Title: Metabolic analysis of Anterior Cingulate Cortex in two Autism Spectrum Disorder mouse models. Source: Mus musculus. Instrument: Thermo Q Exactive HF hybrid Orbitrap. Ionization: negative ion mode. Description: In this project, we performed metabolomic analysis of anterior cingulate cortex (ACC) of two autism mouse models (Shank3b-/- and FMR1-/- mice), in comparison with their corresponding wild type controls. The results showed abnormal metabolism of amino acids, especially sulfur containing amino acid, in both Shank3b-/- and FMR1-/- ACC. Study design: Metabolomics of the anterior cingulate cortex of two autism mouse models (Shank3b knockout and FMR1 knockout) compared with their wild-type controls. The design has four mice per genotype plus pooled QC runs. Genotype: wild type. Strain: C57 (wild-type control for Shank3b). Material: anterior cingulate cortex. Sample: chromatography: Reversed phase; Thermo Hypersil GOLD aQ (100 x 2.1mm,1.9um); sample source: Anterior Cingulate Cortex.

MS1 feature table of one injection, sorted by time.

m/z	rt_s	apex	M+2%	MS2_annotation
162.8941	15	8.6e6	-
116.9291	15	8.4e6	-
160.8934	15	5.9e6	-
159.8946	15	5.7e6	-
141.0176	15	5.5e6	-
156.8955	15	5.5e6	-
115.9213	15	4.6e6	19
164.8961	15	3.5e6	-
161.8947	15	3.3e6	-
158.8939	15	3.2e6	-
116.9290	19	1.8e6	-
162.8940	19	1.6e6	-
116.9290	24	1.7e6	-
162.8940	24	1.3e6	-
162.8940	31	5.5e6	-
160.8933	31	3.8e6	-
159.8945	31	3.7e6	-
156.8954	31	3.5e6	-
164.8960	31	2.2e6	-
161.8946	31	2.1e6	-
158.8938	31	2.0e6	-
204.9048	31	1.7e6	-
142.9254	31	1.5e6	-
160.9360	31	4.7e6	-
159.9396	31	1.4e6	-
370.9236	31	1.3e8	-
369.9257	31	1.0e8	-
411.9364	31	4.6e7	-
412.9343	31	3.7e7	-
158.9395	31	3.7e6	-
193.9634	31	2.8e6	-
235.9740	32	2.8e8	-
234.9762	32	1.4e8	-
236.9716	32	4.9e7	-
115.9211	32	2.7e7	-
191.9842	32	7.1e6	-
238.9693	32	6.5e6	-
317.9773	32	4.0e6	-
177.9687	32	3.9e6	-
141.0174	32	3.7e6	-
208.9507	32	3.3e6	-
221.9586	32	3.1e6	-
116.9213	32	2.9e6	-
130.9446	32	2.6e6	-
100.9340	32	2.5e6	-
101.0612	32	2.3e6	-
132.9239	32	1.7e6	-
174.9552	32	1.5e6	-
271.9410	33	2.6e6	-
160.9360	55	1.4e6	-
283.2650	63	5.2e6	-
160.9360	63	1.8e6	-
116.9290	64	9.3e6	-
338.9894	64	2.6e7	2	C6H13O12P2-
303.0841	64	8.2e6	2	spaglumic acid, C11H16N2O8 [M-H]-
285.0736	64	6.8e6	2
369.0001	64	2.5e6	2	C7H15O13P2-
395.9071	64	1.8e6	-
399.0109	64	1.5e6	-	C8H17O14P2-
194.9063	64	1.5e6	-
191.0203	65	2.2e7	1	Citric acid, C6H8O7 [M-H]-
306.9614	65	4.3e6	-
307.9589	65	3.6e6	-
246.9400	65	2.7e6	38
403.0096	65	1.6e6	-
308.9563	65	1.4e6	13
363.8788	65	1.4e6	-
203.9478	65	1.4e6	-
158.9396	66	2.5e6	-
401.0517	66	2.0e6	-
273.9668	67	1.0e7	3
275.0892	67	6.2e6	-
184.9862	67	4.0e6	-
115.0041	67	3.6e6	-
266.9010	67	2.4e6	-
196.8859	67	2.1e6	-
213.8995	67	1.8e6	-
134.8952	67	1.6e6	-
179.8835	67	1.3e6	-
219.0123	67	1.3e6	-
275.0224	68	1.2e7	-
194.9280	68	8.1e6	-
333.0279	68	3.3e6	-
274.0259	68	2.7e6	-
290.9802	68	2.6e6	-
349.0227	68	2.4e6	-
166.9756	68	2.3e6	-
282.9538	68	1.4e6	-
264.9431	68	1.4e6	-
289.9824	68	1.3e6	-
112.9377	68	1.3e6	-
133.0147	68	3.3e7	1	C4H5O5-
130.0514	68	9.1e6	9	C5H8NO3-
115.0041	68	5.7e6	-
356.9906	68	3.9e6	-
268.9166	68	2.2e6	-
266.9589	68	2.0e6	-
138.9712	68	1.8e6	-
174.0410	69	2.1e8	1
259.0231	69	2.5e7	2
